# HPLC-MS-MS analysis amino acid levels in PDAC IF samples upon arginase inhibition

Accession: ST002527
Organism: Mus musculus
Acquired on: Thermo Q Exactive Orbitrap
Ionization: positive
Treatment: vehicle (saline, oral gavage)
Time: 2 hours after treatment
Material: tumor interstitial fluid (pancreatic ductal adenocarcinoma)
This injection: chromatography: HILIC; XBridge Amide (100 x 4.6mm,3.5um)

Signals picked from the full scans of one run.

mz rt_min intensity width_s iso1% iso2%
269.0300 10.02 1.5e5 10 - -
294.9630 10.02 1.3e5 25 - -
64.0348 10.02 1.3e5 14 - -
64.0223 10.02 1.3e5 24 - -
486.4869 10.02 9.5e4 10 - -
258.0691 10.02 8.2e4 13 - -
104.9802 10.04 4.0e5 17 - -
186.9664 10.04 3.6e5 25 - -
188.1925 10.04 1.2e5 10 - -
105.4952 10.04 9.9e4 14 - -
463.2995 10.04 9.8e4 18 - -
212.9718 10.06 1.3e5 18 - -
146.0264 10.06 9.4e4 14 - -
472.9963 10.09 1.7e5 35 - -
123.9714 10.09 1.1e5 28 - -
84.9112 10.09 9.5e4 13 - -
228.2317 10.09 6.9e4 29 - -
145.9538 10.09 5.8e4 10 - -
492.9409 10.11 1.4e5 24 - -
322.9697 10.11 7.3e4 10 - -
328.9351 10.13 2.4e5 21 - -
104.0082 10.13 1.8e5 30 - -
410.9390 10.13 1.7e5 27 - -
497.9664 10.13 1.7e5 14 - -
376.9663 10.13 9.8e4 22 - -
149.0183 10.13 8.5e4 23 - -
188.9531 10.13 8.0e4 18 - -
145.9982 10.13 6.1e4 11 - -
434.9838 10.16 5.2e5 28 - -
144.9846 10.16 2.8e5 22 - -
472.9390 10.16 2.7e5 21 - -
147.9978 10.16 2.7e5 24 - -
121.9742 10.16 2.1e5 59 - -
371.9776 10.16 2.1e5 16 - -
398.9231 10.16 1.7e5 17 - -
269.0476 10.16 1.6e5 8 - -
453.9807 10.16 1.4e5 20 - -
436.9621 10.16 1.3e5 20 - -
267.9927 10.16 1.3e5 21 - -
92.1101 10.16 1.2e5 198 - -
178.9925 10.16 9.6e4 16 - -
427.0940 10.16 7.8e4 19 - -
449.0761 10.16 7.6e4 7 - -
120.0806 10.16 6.7e4 19 - -
427.9900 10.16 6.0e4 10 - -
200.9747 10.16 5.4e4 16 - -
409.9623 10.16 5.2e4 7 - -
345.9871 10.16 5.0e4 22 - -
207.9718 10.18 6.6e5 21 - -
390.9358 10.18 6.2e5 23 10 -
294.9382 10.18 3.4e5 11 - -
289.9750 10.18 3.1e5 17 - -
246.9330 10.18 2.8e5 25 - -
286.9514 10.18 1.9e5 16 - -
272.9567 10.18 1.7e5 16 - -
458.9443 10.18 1.7e5 11 - -
162.0758 10.18 1.3e5 130 - -
414.9539 10.18 1.3e5 14 - -
270.9119 10.18 1.1e5 18 - -
366.9497 10.18 8.0e4 10 - -
392.9152 10.18 7.9e4 14 - -
253.0246 10.18 7.2e4 7 - -
171.0212 10.18 7.0e4 11 - -
406.9666 10.18 4.9e4 7 - -
210.9561 10.20 7.0e5 19 - -
164.9298 10.20 6.4e5 32 - -
376.9410 10.20 4.3e5 14 - -
268.9149 10.20 4.2e5 16 - -
332.9514 10.20 3.2e5 14 - -
202.9432 10.20 3.1e5 17 - -
266.9226 10.20 2.7e5 14 - -
350.9176 10.20 2.2e5 16 - -
316.9202 10.20 2.0e5 14 - -
147.0782 10.20 1.4e5 62 - -
258.9356 10.20 1.2e5 24 - -
480.9254 10.20 1.1e5 16 - -
250.1775 10.20 1.0e5 7 - -
324.9070 10.20 9.7e4 19 - -
348.9255 10.20 8.7e4 10 - -
406.9094 10.20 7.2e4 16 - -
329.9671 10.20 6.5e4 11 - -
378.9202 10.20 6.3e4 11 - -
160.9584 10.20 6.3e4 14 - -
412.9176 10.20 5.8e4 8 - -
402.0971 10.20 5.5e4 6 - -
142.0860 10.20 3.4e4 101 - -
134.0687 10.23 3.6e5 11 - -
265.1112 10.23 1.4e5 9 - -
167.0580 10.23 1.2e5 7 - -
268.1881 10.23 1.2e5 8 - -
262.9253 10.23 1.2e5 28 - -
204.9403 10.23 9.2e4 17 - -
375.0974 10.23 8.5e4 7 - -
178.9249 10.23 8.5e4 20 - -
80.9537 10.23 6.6e4 49 - -
151.0839 10.23 6.6e4 7 - -
494.9200 10.23 4.9e4 7 - -
138.1158 10.23 4.2e4 101 - -
284.8885 10.25 1.1e5 19 - -
310.9124 10.25 7.9e4 13 - -
